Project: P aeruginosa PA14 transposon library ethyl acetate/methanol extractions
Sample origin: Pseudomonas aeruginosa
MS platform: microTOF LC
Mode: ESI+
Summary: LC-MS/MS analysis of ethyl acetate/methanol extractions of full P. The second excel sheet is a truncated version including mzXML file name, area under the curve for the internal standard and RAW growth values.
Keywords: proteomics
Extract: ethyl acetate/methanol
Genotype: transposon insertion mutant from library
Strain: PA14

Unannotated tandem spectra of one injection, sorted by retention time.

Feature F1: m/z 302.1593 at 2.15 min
m/z = 169.1340, 233.1301, 244.1239, 197.1261, 227.1054, 70.0657, 136.0730, 234.1289, 198.1334, 237.1325, 72.0805, 119.0490, 84.0467, 228.0995, 147.0718, 236.1451, 98.0620, 102.0915, 130.0547, 167.1068, 86.0224, 115.0807, 112.0881, 245.1261, 114.0876, 226.1256, 252.0165, 261.1252
Height = 100, 65, 58, 50, 36, 28, 24, 23, 17, 16, 16, 15, 14, 13, 13, 13, 12, 11, 11, 11, 10, 10, 10, 10, 10, 9, 9, 9

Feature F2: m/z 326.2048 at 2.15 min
m/z = 183.1486, 213.1234, 116.0693, 229.1537, 215.1400, 70.0655, 208.1072, 276.1739, 211.1435, 209.0945, 190.0303, 207.1007, 181.1024, 277.1734, 172.0445, 136.0719, 314.1683, 184.1494, 230.1587, 226.1189, 86.0975, 214.1312, 180.1085, 207.0316, 256.0905, 296.1581, 322.1827, 75.0083
Height = 100, 41, 39, 38, 34, 23, 23, 18, 14, 14, 13, 11, 11, 10, 9, 8, 8, 8, 8, 7, 7, 7, 6, 6, 6, 6, 6, 6

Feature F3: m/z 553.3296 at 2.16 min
m/z = 244.1304, 211.1434, 183.1486, 229.1524, 245.1335, 147.0766, 227.1016, 310.2156, 303.1105, 553.3374, 187.0671, 217.1313, 343.2000, 276.0920, 313.1298, 140.0335, 184.1490, 213.1310, 215.1295, 166.0550, 235.1666, 406.0926, 439.9889, 169.1280, 203.1067, 125.0693, 233.1281, 392.1744
Height = 100, 36, 20, 12, 11, 7, 6, 4, 4, 4, 4, 4, 3, 3, 3, 3, 3, 3, 3, 3, 3, 3, 3, 3, 3, 3, 3, 3

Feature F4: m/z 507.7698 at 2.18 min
m/z = 217.1173, 314.1730, 266.1255, 474.2104, 345.1648, 473.2229, 346.1565, 208.1118, 110.0731, 363.1775, 191.0842, 491.2376, 155.0928, 237.1163, 315.1774, 235.1207, 328.1812, 327.1585, 181.0958, 70.0681, 475.2083, 209.0970, 364.1753, 195.1125, 347.1576, 249.0975, 252.1503, 318.1518
Height = 100, 64, 43, 39, 37, 24, 23, 21, 21, 21, 17, 16, 16, 15, 15, 14, 13, 13, 12, 12, 11, 10, 10, 9, 9, 8, 8, 8

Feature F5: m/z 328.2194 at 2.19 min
m/z = 229.1537, 215.1410, 213.1228, 183.1472, 230.1572, 70.0661, 116.0705, 86.0945, 208.1164, 207.0997, 181.1027, 321.1922, 72.0843, 226.0834, 192.0871, 159.0343, 174.1011, 225.1299, 142.1002, 184.1581, 218.0988, 309.1833, 323.1785, 177.0826, 190.0342, 146.0248, 117.0752, 87.1016
Height = 100, 27, 23, 17, 17, 16, 11, 9, 9, 8, 6, 4, 4, 4, 3, 3, 3, 3, 3, 3, 3, 3, 3, 3, 3, 3, 3, 3

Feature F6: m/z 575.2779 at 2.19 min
m/z = 217.1273, 428.2169, 331.1635, 245.1298, 216.0961, 429.2174, 244.1303, 314.1418, 115.0838, 223.1545, 430.2202, 235.1037, 110.0729, 226.1158, 234.1085, 120.0793, 342.1633, 229.1560, 323.1709, 195.1114, 159.0745, 470.2269, 151.1212, 231.1047, 312.1493, 98.0936, 414.1345, 484.4451
Height = 100, 77, 71, 51, 38, 32, 23, 19, 18, 16, 16, 14, 14, 14, 14, 13, 13, 12, 12, 11, 11, 11, 11, 11, 11, 10, 10, 9

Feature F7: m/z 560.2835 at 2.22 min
m/z = 217.1203, 231.0937, 203.1009, 245.1127, 244.1345, 229.1399, 169.0976, 350.1984, 342.1749, 86.0933, 246.1158, 101.0701, 140.0712, 211.1372, 360.1963, 218.1235, 368.1782, 255.1325, 284.1230, 157.0889, 347.7390, 283.1263, 431.2218, 441.5143, 137.0326, 185.0933, 227.0728, 282.1084
Height = 100, 44, 29, 27, 18, 15, 14, 12, 11, 11, 10, 10, 10, 9, 9, 9, 8, 8, 8, 8, 8, 8, 8, 7, 7, 7, 7, 7

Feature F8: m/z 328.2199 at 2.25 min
m/z = 215.1377, 70.0652, 216.1420, 229.1517, 183.1456, 86.0969, 146.0267, 169.1302, 211.1450, 72.0827, 193.1307, 213.1231, 260.1044, 192.0826, 240.1285, 208.0311, 138.0492, 166.1206, 217.1508, 227.1041, 162.0383, 322.2087, 230.1572, 281.0386, 174.0336, 189.9952, 208.0669, 71.0813
Height = 100, 25, 19, 17, 17, 14, 8, 5, 5, 4, 4, 4, 3, 3, 3, 3, 3, 3, 3, 3, 3, 3, 3, 3, 3, 3, 3, 2

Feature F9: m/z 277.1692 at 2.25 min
m/z = 183.1478, 227.1050, 169.1353, 70.0677, 211.1452, 130.0495, 86.0964, 147.0771, 84.0468, 244.1286, 184.1524, 264.2035, 245.1325, 98.0619, 250.1780, 150.1276, 153.1336, 115.0836, 116.0704, 152.1178, 197.1170, 166.0959, 181.1257, 156.1694, 87.1015, 101.0701, 122.0581, 212.1452
Height = 100, 67, 60, 53, 46, 34, 34, 31, 25, 23, 16, 16, 13, 11, 9, 8, 8, 8, 8, 8, 8, 8, 8, 7, 7, 7, 7, 7

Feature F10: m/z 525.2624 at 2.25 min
m/z = 244.1304, 147.0780, 227.1030, 314.1739, 70.0640, 245.1366, 233.0987, 404.6805, 229.1506, 504.7430, 282.1039, 286.1912, 86.0962, 296.1409, 350.1962, 218.1268, 259.0979, 212.1621, 255.1462, 246.0915, 308.1750, 367.1757, 144.0977, 254.1466, 428.2090, 217.1113, 231.0775, 312.1940
Height = 100, 22, 18, 9, 9, 8, 7, 6, 6, 6, 5, 5, 5, 5, 5, 5, 5, 5, 5, 4, 4, 4, 4, 4, 4, 4, 4, 4

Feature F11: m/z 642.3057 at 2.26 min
m/z = 212.1050, 244.1290, 327.1672, 245.1317, 203.0701, 310.1364, 86.0932, 230.1087, 213.0935, 229.1217, 316.1453, 273.0815, 327.0760, 259.1595, 347.6675, 200.1198, 315.0499, 512.1915, 184.1033, 233.1181, 248.1355, 147.0667, 217.1212, 383.6624, 226.1158, 407.2748, 195.0793, 493.1535
Height = 100, 53, 45, 29, 29, 27, 26, 24, 21, 19, 18, 14, 14, 13, 12, 12, 12, 12, 12, 12, 12, 11, 11, 11, 11, 11, 11, 11

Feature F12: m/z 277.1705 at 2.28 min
m/z = 211.1433, 183.1503, 70.0661, 169.1335, 130.0500, 86.0923, 227.1038, 84.0431, 147.0766, 98.0595, 115.0873, 197.1359, 264.2081, 244.1252, 194.1241, 199.1022, 226.1145, 181.0914, 182.0963, 95.0620, 167.1573, 232.0488, 254.0746, 126.0510, 228.1091, 85.0438, 212.0878, 148.0651
Height = 100, 84, 51, 51, 36, 34, 34, 34, 23, 20, 19, 17, 17, 16, 14, 10, 10, 10, 9, 9, 9, 9, 9, 8, 8, 8, 8, 8

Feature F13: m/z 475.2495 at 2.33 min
m/z = 233.1263, 197.1267, 261.1248, 169.1328, 279.1348, 230.1105, 136.0770, 376.1807, 234.1299, 263.1359, 229.1538, 70.0656, 116.0649, 170.1342, 475.2483, 137.0771, 366.1864, 262.1261, 362.1602, 126.0442, 198.1279, 220.0984, 275.1706, 295.1230, 152.9914, 217.0921, 315.1624, 156.0577
Height = 100, 95, 74, 63, 49, 35, 34, 21, 20, 19, 19, 18, 17, 15, 14, 11, 9, 9, 9, 8, 8, 8, 8, 8, 8, 8, 8, 8

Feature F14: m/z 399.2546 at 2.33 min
m/z = 229.1532, 230.1595, 70.0663, 183.1469, 143.1173, 84.0466, 183.0692, 113.0752, 298.1014, 227.1133, 213.1223, 218.1170, 155.0798, 141.0608, 212.1153, 127.0844, 336.1288, 364.0671, 159.0901, 164.0973, 177.0736, 247.1621, 292.1957, 140.1033, 99.0996, 171.0966, 194.0971, 276.1704
Height = 100, 17, 16, 13, 10, 9, 8, 7, 5, 5, 5, 4, 4, 4, 4, 4, 4, 4, 4, 4, 4, 4, 4, 4, 3, 3, 3, 3

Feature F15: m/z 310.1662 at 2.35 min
m/z = 244.1651, 70.0670, 147.1086, 217.1328, 104.0532, 245.1637, 120.0827, 226.1546, 149.0669, 84.0765, 155.1161, 204.1246, 213.1468, 121.0879, 99.0614, 158.0145, 206.0964, 229.1199, 125.0688, 167.1322, 148.0957, 190.0423, 218.1300, 271.1251, 169.0724, 91.0532, 201.0943, 301.1872
Height = 100, 23, 22, 22, 18, 15, 13, 12, 7, 7, 7, 7, 7, 6, 6, 6, 6, 6, 6, 6, 5, 5, 5, 5, 5, 4, 4, 4

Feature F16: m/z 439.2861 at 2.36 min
m/z = 211.1436, 183.1480, 229.1529, 326.2057, 213.1226, 70.0672, 230.1572, 217.1128, 200.1384, 116.0677, 236.0952, 184.1520, 239.0919, 325.1298, 322.1599, 321.0853, 266.1418, 396.4384, 195.0532, 222.0980, 212.1037, 260.0729, 86.1004, 194.1324, 187.1084, 214.1218, 340.1841, 140.0782
Height = 100, 54, 52, 46, 40, 14, 13, 13, 11, 10, 10, 9, 8, 8, 8, 7, 7, 7, 6, 6, 6, 6, 6, 6, 6, 6, 6, 5

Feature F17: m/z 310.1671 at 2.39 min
m/z = 244.1664, 217.1318, 147.1103, 84.0816, 226.1521, 300.1685, 104.0516, 218.1334, 129.1032, 120.0830, 130.0876, 70.0671, 209.1290, 135.0918, 148.1167, 245.1445, 121.0880, 227.1487, 190.9221, 221.0924, 155.0798, 181.1254, 263.1404, 282.1612, 246.1731, 125.0761, 102.0848, 190.0688
Height = 100, 67, 48, 30, 28, 20, 19, 19, 18, 16, 16, 16, 12, 8, 8, 8, 7, 7, 6, 5, 5, 5, 5, 5, 4, 4, 4, 4

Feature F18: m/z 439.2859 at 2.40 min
m/z = 211.1400, 183.1461, 229.1515, 326.2024, 213.1197, 230.1594, 86.0972, 327.2054, 195.1130, 212.1443, 315.1542, 324.2186, 281.1022, 308.1968, 98.0617, 218.1185, 237.1053, 384.1987, 436.2120, 169.0691, 184.1475, 347.1797, 181.0910, 260.1348, 70.0692, 300.1595, 355.6995, 155.1081
Height = 100, 97, 72, 45, 26, 22, 13, 12, 12, 11, 10, 9, 9, 9, 8, 8, 8, 8, 8, 7, 7, 7, 7, 7, 6, 6, 6, 6

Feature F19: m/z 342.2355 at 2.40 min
m/z = 229.1548, 70.0652, 230.1529, 183.1510, 291.1289, 86.0956, 182.0874, 202.0641, 210.1610, 211.0860, 206.0142, 68.0513, 181.0910, 313.2304, 98.0617, 317.1231, 328.1136, 129.0998, 146.0089, 208.0135, 244.1649, 238.0583, 210.0686, 249.0999, 295.1340, 154.9132, 211.1464, 249.0194
Height = 100, 12, 10, 5, 5, 4, 3, 3, 3, 3, 3, 3, 3, 3, 3, 2, 2, 2, 2, 2, 2, 2, 2, 2, 2, 2, 2, 2

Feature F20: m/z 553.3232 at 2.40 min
m/z = 230.1130, 229.1527, 212.1012, 213.0894, 244.1280, 231.1109, 309.1465, 325.1817, 553.3258, 211.1459, 440.2441, 184.1127, 245.1187, 326.1825, 183.1494, 116.0701, 292.1266, 329.1794, 321.1998, 199.1738, 215.0776, 133.0549, 267.1350, 227.1208, 228.1356, 441.2507, 491.2577, 233.1232
Height = 100, 32, 19, 11, 7, 7, 7, 6, 6, 6, 6, 5, 5, 4, 4, 4, 3, 3, 3, 3, 3, 3, 3, 3, 3, 3, 3, 2

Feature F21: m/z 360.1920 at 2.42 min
m/z = 229.1542, 120.0811, 213.1204, 104.0537, 230.1583, 211.0912, 201.1126, 121.0882, 70.0670, 247.1224, 217.1340, 263.1458, 87.0420, 262.1644, 228.1041, 244.1653, 182.1005, 273.1341, 341.2320, 327.2027, 141.0988, 175.0862, 327.6641, 328.1719, 148.0651, 157.0788, 204.0887, 86.0952
Height = 100, 21, 21, 10, 10, 9, 8, 7, 7, 6, 5, 5, 5, 5, 5, 5, 5, 5, 5, 5, 4, 4, 4, 4, 4, 4, 4, 4

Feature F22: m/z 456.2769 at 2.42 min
m/z = 263.1359, 226.1175, 197.1269, 242.1498, 357.2148, 360.1935, 169.1336, 198.1269, 244.1314, 243.1314, 132.1010, 260.1591, 157.0628, 340.1830, 172.1180, 70.0693, 358.2074, 307.1775, 325.1862, 229.1571, 341.1654, 156.1057, 184.0454, 261.1627, 338.1615, 199.1251, 225.0889, 235.0490
Height = 100, 85, 77, 52, 51, 43, 41, 37, 34, 31, 28, 27, 23, 23, 17, 15, 15, 15, 15, 14, 14, 14, 14, 14, 13, 13, 13, 12

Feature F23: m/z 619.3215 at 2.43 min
m/z = 244.1648, 376.1710, 619.3299, 147.1123, 229.1023, 201.1012, 227.1040, 392.2309, 391.2338, 488.2829, 226.1492, 298.0544, 378.1595, 130.0868, 245.1367, 358.1497, 359.1587, 601.3298, 181.0999, 217.1327, 326.2119, 185.1626, 377.1668, 116.0656, 86.0932, 104.0493, 360.1577, 286.1695
Height = 100, 26, 23, 21, 16, 13, 12, 11, 10, 10, 9, 8, 7, 7, 7, 7, 7, 6, 6, 6, 6, 6, 6, 5, 5, 5, 5, 5

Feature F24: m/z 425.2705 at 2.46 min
m/z = 211.1445, 183.1497, 197.1290, 169.1329, 70.0649, 116.0705, 312.1913, 170.1370, 184.1537, 98.0619, 310.2106, 212.1462, 126.0594, 215.1377, 331.2042, 185.1626, 198.1282, 292.1852, 84.0767, 252.0971, 120.0803, 217.1366, 242.1576, 412.1387, 399.6950, 316.1255, 326.2085, 244.1693
Height = 100, 69, 67, 52, 19, 18, 16, 14, 13, 10, 8, 7, 6, 6, 6, 6, 5, 5, 5, 5, 4, 4, 4, 4, 4, 4, 4, 4

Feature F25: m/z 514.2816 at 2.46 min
m/z = 229.1513, 230.1622, 159.0758, 241.1182, 414.2029, 415.1499, 245.1328, 306.1418, 87.0955, 284.1245, 410.0967, 458.7829, 313.1294, 376.1830, 439.6809, 512.2458, 156.1455, 85.0496, 175.0609, 213.1184, 215.1267, 377.1356, 406.6832, 247.0523, 310.1363, 344.1347, 160.0807, 249.1003
Height = 100, 27, 25, 18, 17, 15, 14, 13, 12, 12, 12, 11, 11, 11, 11, 11, 11, 10, 10, 10, 10, 10, 10, 9, 9, 9, 9, 9

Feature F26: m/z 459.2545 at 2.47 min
m/z = 263.1388, 360.1892, 169.1309, 70.0640, 361.1963, 229.1475, 120.0910, 197.1305, 357.2122, 242.1585, 98.0611, 247.1146, 264.1391, 180.1148, 157.0984, 232.0876, 385.1870, 99.0617, 214.1208, 303.1158, 324.0052, 126.0402, 155.0770, 226.1541, 339.2062, 358.2010, 160.0404, 170.1288
Height = 100, 46, 26, 14, 13, 10, 8, 8, 8, 7, 6, 6, 6, 5, 5, 5, 5, 4, 4, 4, 4, 4, 4, 4, 4, 4, 4, 4

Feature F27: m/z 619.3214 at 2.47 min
m/z = 244.1676, 376.1640, 229.0956, 226.1550, 245.1274, 358.1567, 391.2324, 488.2903, 217.1206, 359.1544, 377.1720, 473.2209, 229.1643, 174.0924, 169.0995, 183.1472, 316.1708, 560.1893, 184.1405, 104.0521, 230.1206, 435.6671, 227.1809, 474.1738, 201.1124, 407.7508, 540.2151, 199.1111
Height = 100, 55, 45, 40, 29, 29, 28, 26, 25, 23, 23, 17, 14, 14, 14, 13, 13, 13, 12, 12, 12, 12, 11, 11, 11, 11, 11, 11

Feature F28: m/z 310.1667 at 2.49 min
m/z = 244.1637, 217.1316, 147.1149, 120.0819, 70.0680, 130.0858, 245.1640, 226.1524, 104.0510, 129.0999, 209.1281, 246.1672, 84.0793, 218.1362, 228.1382, 199.1109, 71.0730, 227.1499, 169.0745, 152.0811, 161.0579, 300.1685, 301.1835, 146.1246, 263.1423, 126.0700, 144.9942, 131.0845
Height = 100, 82, 58, 44, 43, 25, 25, 24, 21, 20, 18, 18, 17, 16, 14, 14, 13, 12, 12, 12, 12, 12, 12, 11, 11, 11, 11, 10

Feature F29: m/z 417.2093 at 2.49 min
m/z = 155.0808, 127.0868, 120.0801, 217.1310, 70.0655, 116.0702, 263.1363, 245.1261, 86.0957, 372.1610, 242.0383, 130.0867, 385.3493, 259.0857, 302.1329, 322.1374, 389.3134, 113.0888, 100.0664, 296.1425, 251.1061, 274.1518, 180.0975, 360.1772, 230.1300, 154.0656, 246.1512, 333.9821
Height = 100, 39, 11, 10, 10, 7, 7, 5, 4, 3, 3, 3, 3, 3, 3, 3, 3, 3, 3, 3, 3, 3, 3, 3, 2, 2, 2, 2

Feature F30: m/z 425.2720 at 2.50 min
m/z = 211.1424, 183.1480, 169.1340, 170.1370, 116.0729, 248.1051, 197.1268, 70.0667, 212.1421, 195.0663, 271.1255, 305.1534, 72.0841, 318.1343, 213.1262, 291.1073, 148.0572, 84.0766, 171.1445, 227.1329, 300.1155, 179.0725, 167.1489, 332.2139, 348.1427, 367.2608, 117.0749, 126.0546
Height = 100, 53, 37, 19, 18, 16, 16, 15, 12, 9, 9, 9, 8, 8, 8, 8, 7, 7, 7, 7, 7, 7, 6, 6, 6, 6, 6, 6

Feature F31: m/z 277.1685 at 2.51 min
m/z = 167.0811, 212.1056, 183.1472, 86.0991, 195.0752, 211.1437, 70.0673, 239.1413, 196.0672, 263.1455, 125.0699, 184.1149, 229.1535, 71.0704, 98.0618, 238.1512, 167.1502, 165.1360, 213.1082, 220.1532, 240.1381, 264.1379, 193.1300, 69.0751, 87.0538, 122.0640, 262.1641, 271.8817
Height = 100, 94, 52, 51, 47, 38, 29, 27, 24, 21, 20, 18, 16, 15, 15, 14, 13, 12, 12, 11, 11, 11, 10, 9, 9, 9, 9, 9

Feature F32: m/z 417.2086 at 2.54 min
m/z = 155.0815, 127.0859, 120.0783, 128.0857, 156.0904, 284.1456, 289.0056, 274.1521, 263.1351, 217.1236, 264.1147, 231.1561, 245.1245, 172.0128, 240.0788, 287.0865, 262.1331, 199.0569, 114.0601, 303.1853, 280.1200, 302.1399, 152.0626, 173.0928, 227.1230, 375.1942, 399.2105, 162.0624
Height = 100, 50, 15, 13, 10, 8, 8, 7, 7, 6, 6, 6, 6, 6, 6, 6, 5, 5, 5, 5, 5, 5, 5, 5, 5, 4, 4, 4

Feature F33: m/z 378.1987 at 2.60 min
m/z = 229.1524, 167.0788, 212.1035, 175.0707, 86.0972, 203.0634, 70.0660, 183.1476, 184.1042, 309.1439, 264.1281, 201.1245, 239.1373, 157.0590, 310.1456, 300.1130, 270.1538, 326.1659, 195.0805, 233.1279, 141.0969, 230.1579, 211.1546, 277.0988, 196.0636, 197.0837, 131.0774, 301.1291
Height = 100, 93, 66, 61, 46, 44, 37, 33, 30, 24, 23, 23, 21, 18, 18, 15, 14, 14, 13, 12, 12, 12, 10, 10, 10, 10, 9, 9

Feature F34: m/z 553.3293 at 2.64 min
m/z = 326.2083, 229.1506, 230.1536, 183.1419, 212.1050, 200.1415, 201.1275, 327.2131, 286.1479, 235.1031, 344.1802, 244.1344, 381.6671, 197.1194, 211.1478, 326.0648, 247.1256, 257.0907, 311.1615, 263.1353, 225.1199, 126.0476, 213.0883, 227.1082, 249.1103, 195.1070, 269.0829, 360.2031
Height = 100, 63, 18, 16, 12, 12, 10, 9, 9, 9, 8, 8, 6, 6, 5, 5, 5, 5, 5, 5, 4, 4, 4, 4, 4, 4, 4, 4

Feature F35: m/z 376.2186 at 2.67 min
m/z = 229.1536, 120.0822, 86.0933, 183.1455, 245.1227, 230.1585, 218.1364, 290.1299, 70.0629, 244.1656, 203.0430, 217.1270, 263.1388, 264.1052, 132.1084, 175.0780, 223.1353, 133.0993, 115.0837, 309.1495, 314.1795, 135.0847, 281.1401, 205.1283, 319.1590, 208.1335, 373.2302, 180.1064
Height = 100, 44, 12, 9, 8, 7, 6, 6, 6, 6, 6, 6, 6, 6, 5, 5, 5, 5, 4, 4, 4, 4, 4, 4, 4, 4, 4, 4

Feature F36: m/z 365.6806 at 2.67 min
m/z = 244.1676, 167.0802, 217.1382, 226.1532, 245.1656, 70.0676, 147.1095, 120.0846, 215.0875, 219.0882, 283.1049, 322.8019, 129.1001, 156.1138, 229.1645, 110.0728, 154.0284, 349.0359, 274.1255, 358.1329, 246.1916, 143.1201, 168.0817, 182.0878, 227.1066, 255.1325, 263.1460, 214.0164
Height = 100, 92, 45, 41, 23, 17, 17, 14, 12, 12, 12, 11, 11, 11, 11, 10, 10, 10, 10, 9, 8, 8, 8, 8, 8, 7, 7, 7

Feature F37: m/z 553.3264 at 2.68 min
m/z = 229.1519, 326.2088, 439.1899, 327.2010, 230.1608, 440.2375, 211.1391, 360.1139, 200.1341, 201.1248, 342.1468, 263.1010, 226.1159, 517.1920, 247.1110, 183.1469, 181.1172, 289.0669, 423.6839, 451.7520, 292.2509, 378.1393, 360.1938, 526.7596, 169.0914, 394.1712, 467.1631, 275.1607
Height = 100, 91, 33, 21, 17, 15, 14, 13, 13, 12, 12, 12, 11, 11, 10, 10, 9, 9, 9, 9, 9, 9, 8, 8, 8, 8, 8, 8

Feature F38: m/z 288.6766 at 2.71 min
m/z = 110.0720, 223.1539, 178.1345, 251.1472, 70.0639, 116.0704, 208.0506, 119.0488, 145.0480, 179.1421, 183.1557, 200.1378, 109.0586, 211.1419, 245.0725, 214.0415, 111.0713, 151.0426, 160.0726, 224.1741, 286.9139, 286.0940, 74.0783, 147.0662, 86.0991, 191.0281, 193.1394, 122.9751
Height = 100, 84, 84, 31, 21, 18, 12, 11, 11, 10, 10, 10, 9, 9, 9, 8, 7, 7, 7, 7, 7, 7, 6, 6, 6, 6, 6, 6

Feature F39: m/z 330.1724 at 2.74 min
m/z = 169.0934, 217.1335, 298.1522, 270.1594, 118.0840, 245.1263, 199.1109, 271.1572, 141.1049, 120.0812, 84.0442, 227.1129, 218.1347, 229.1157, 152.0996, 183.1150, 299.1617, 170.0984, 195.1377, 228.0683, 225.1132, 272.1552, 130.0589, 180.0646, 71.0705, 288.0989, 166.0548, 190.0251
Height = 100, 98, 73, 52, 36, 29, 25, 25, 25, 23, 23, 20, 18, 17, 17, 15, 15, 14, 14, 13, 13, 12, 12, 11, 10, 10, 10, 10

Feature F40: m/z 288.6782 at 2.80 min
m/z = 110.0711, 178.1317, 116.0701, 223.1531, 251.1367, 184.1142, 85.0788, 206.1321, 95.0617, 270.1919, 62.0039, 102.0912, 83.0569, 86.0989, 211.1044, 117.0757, 192.1394, 196.0644, 145.0477, 205.1094, 285.1614, 118.0423, 202.1080, 286.1689, 253.1502, 162.0785, 199.9300, 212.1058
Height = 100, 77, 36, 36, 13, 12, 11, 11, 10, 10, 9, 9, 9, 9, 9, 9, 9, 9, 8, 8, 8, 8, 8, 8, 7, 7, 7, 7

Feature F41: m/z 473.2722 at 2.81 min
m/z = 229.1544, 217.1314, 245.1270, 183.1457, 70.0645, 218.1357, 263.1382, 272.1337, 326.1819, 354.0663, 409.1341, 222.0208, 392.1478, 461.2897, 175.0774, 199.1647, 196.0912, 230.1597, 282.0968, 376.2259, 394.1827, 120.0800, 132.0934, 356.1924, 170.0703, 280.1304, 289.1201, 308.0736
Height = 100, 31, 14, 11, 10, 9, 7, 6, 6, 6, 6, 6, 6, 5, 5, 5, 5, 5, 5, 5, 5, 4, 4, 4, 4, 4, 4, 4

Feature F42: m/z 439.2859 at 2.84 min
m/z = 229.1551, 326.2075, 183.1503, 211.1438, 327.2077, 260.1581, 70.0623, 324.2196, 195.1102, 204.1070, 223.1472, 370.1743, 213.1286, 289.0049, 200.0658, 163.0623, 120.0804, 239.1221, 136.0747, 283.2549, 336.1996, 152.0785, 276.1342, 381.6799, 279.1060, 308.1747, 205.1190, 246.1415
Height = 100, 56, 46, 22, 17, 11, 8, 7, 7, 7, 7, 6, 6, 6, 5, 5, 5, 5, 5, 5, 5, 5, 5, 4, 4, 4, 4, 4

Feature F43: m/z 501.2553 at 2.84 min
m/z = 230.1145, 217.1331, 337.2234, 155.0823, 213.0905, 261.1222, 70.0648, 183.1445, 233.1241, 245.1276, 224.1385, 301.1814, 218.1447, 269.1589, 365.2198, 253.2204, 133.0604, 318.1569, 485.2867, 120.0831, 240.1617, 252.1347, 231.1142, 415.2019, 338.2250, 184.0694, 214.0933, 136.0738
Height = 100, 40, 38, 37, 31, 24, 22, 20, 19, 16, 16, 16, 13, 13, 12, 12, 12, 12, 11, 10, 10, 10, 10, 10, 10, 9, 9, 9

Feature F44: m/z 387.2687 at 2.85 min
m/z = 205.1288, 206.1350, 178.1171, 204.1039, 202.1113, 223.0893, 292.1091, 340.9849, 193.1484, 336.1061, 146.0555, 155.1198, 258.9646, 284.9202, 373.0865, 119.0558, 136.0792, 306.0862, 216.0232, 220.0988, 252.1074, 262.8461, 303.1492, 116.0704, 163.0135, 179.1154, 378.0895, 262.1748
Height = 100, 28, 23, 17, 11, 10, 9, 9, 8, 8, 8, 7, 7, 7, 7, 7, 7, 7, 6, 6, 6, 6, 6, 6, 6, 6, 5, 5

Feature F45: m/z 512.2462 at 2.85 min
m/z = 217.1349, 136.0752, 502.2738, 359.2024, 245.1272, 233.1267, 284.1382, 468.2280, 243.1208, 230.1135, 261.1210, 218.1299, 385.1997, 360.2155, 183.1491, 309.1538, 394.1927, 338.2362, 503.2684, 211.1420, 336.1740, 70.0615, 100.0538, 229.1604, 357.2045, 391.1523, 393.1846, 475.1877
Height = 100, 64, 35, 33, 31, 27, 27, 23, 22, 21, 20, 19, 18, 17, 16, 16, 16, 16, 15, 14, 14, 14, 14, 14, 14, 14, 14, 14

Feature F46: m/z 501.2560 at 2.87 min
m/z = 230.1132, 155.0810, 213.0886, 183.1483, 337.2236, 252.1312, 245.1248, 233.1260, 229.1002, 217.1328, 415.1986, 120.0805, 365.2112, 184.0767, 231.1136, 408.1953, 240.1707, 70.0660, 204.1339, 261.1237, 136.0741, 399.2026, 318.1357, 133.0573, 387.2013, 257.1304, 390.1768, 127.0894
Height = 100, 34, 32, 29, 28, 26, 25, 24, 17, 16, 13, 11, 11, 10, 10, 9, 9, 9, 9, 9, 9, 8, 7, 6, 6, 6, 6, 6

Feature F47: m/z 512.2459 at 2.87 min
m/z = 217.1303, 136.0765, 120.0803, 245.1257, 359.2065, 502.2675, 405.2068, 233.1288, 155.0773, 292.1312, 275.1185, 394.2395, 230.1180, 312.7351, 404.1682, 196.0740, 308.6630, 384.1923, 402.2611, 234.1219, 337.2292, 226.1064, 252.0941, 430.2346, 197.1286, 261.1337, 284.1141, 409.7101
Height = 100, 51, 25, 21, 19, 19, 15, 15, 13, 11, 10, 10, 10, 10, 10, 9, 9, 9, 8, 8, 8, 8, 8, 8, 8, 8, 8, 8

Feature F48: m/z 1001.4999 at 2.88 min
m/z = 594.3275, 337.2195, 261.1234, 230.1119, 183.1489, 365.2169, 1001.5139, 155.0782, 252.1393, 233.1305, 772.4056, 245.1309, 595.3284, 338.2219, 530.3072, 301.1991, 512.2807, 229.1508, 217.1324, 240.1689, 120.0805, 366.2213, 343.2017, 741.3922, 476.2655, 596.3244, 744.4063, 127.0875
Height = 100, 89, 82, 76, 71, 71, 45, 42, 38, 34, 32, 29, 28, 27, 24, 24, 24, 21, 18, 18, 17, 17, 16, 16, 14, 14, 13, 13

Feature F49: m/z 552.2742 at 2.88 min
m/z = 552.2803, 439.1922, 229.1552, 440.2003, 342.1462, 296.1346, 126.0549, 438.2071, 211.1394, 183.1505, 233.1253, 343.1414, 481.1677, 417.2014, 484.2066, 142.0546, 208.0968, 326.1992, 314.1344, 195.0668, 399.1987, 404.2707, 523.2027, 87.0421, 371.2178, 144.0443, 244.1457, 330.1614
Height = 100, 80, 56, 32, 20, 13, 13, 13, 11, 11, 11, 10, 9, 8, 8, 8, 8, 8, 7, 7, 7, 7, 7, 7, 7, 7, 7, 7

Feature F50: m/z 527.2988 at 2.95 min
m/z = 229.1553, 155.0813, 127.0864, 120.0801, 230.1604, 284.1405, 414.6911, 430.1756, 70.0638, 252.1270, 293.1989, 404.7053, 304.1370, 256.1203, 315.1058, 359.0613, 370.0753, 227.0724, 247.1320, 275.1176, 276.9391, 286.1690, 467.7545, 341.0430, 215.0495, 278.1284, 350.2148, 359.2063
Height = 100, 21, 18, 13, 11, 9, 8, 7, 7, 7, 6, 6, 6, 6, 6, 6, 6, 6, 6, 6, 6, 5, 5, 5, 5, 5, 5, 5

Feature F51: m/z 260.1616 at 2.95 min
m/z = 260.1653, 175.0596, 147.0697, 159.0737, 195.0394, 107.0443, 167.0663, 211.0860, 162.0461, 186.0796, 191.0278, 258.1543, 149.9789, 144.0362, 131.0625, 163.0619, 242.1532
Height = 100, 42, 15, 13, 13, 11, 11, 11, 10, 10, 9, 9, 8, 8, 8, 8, 4
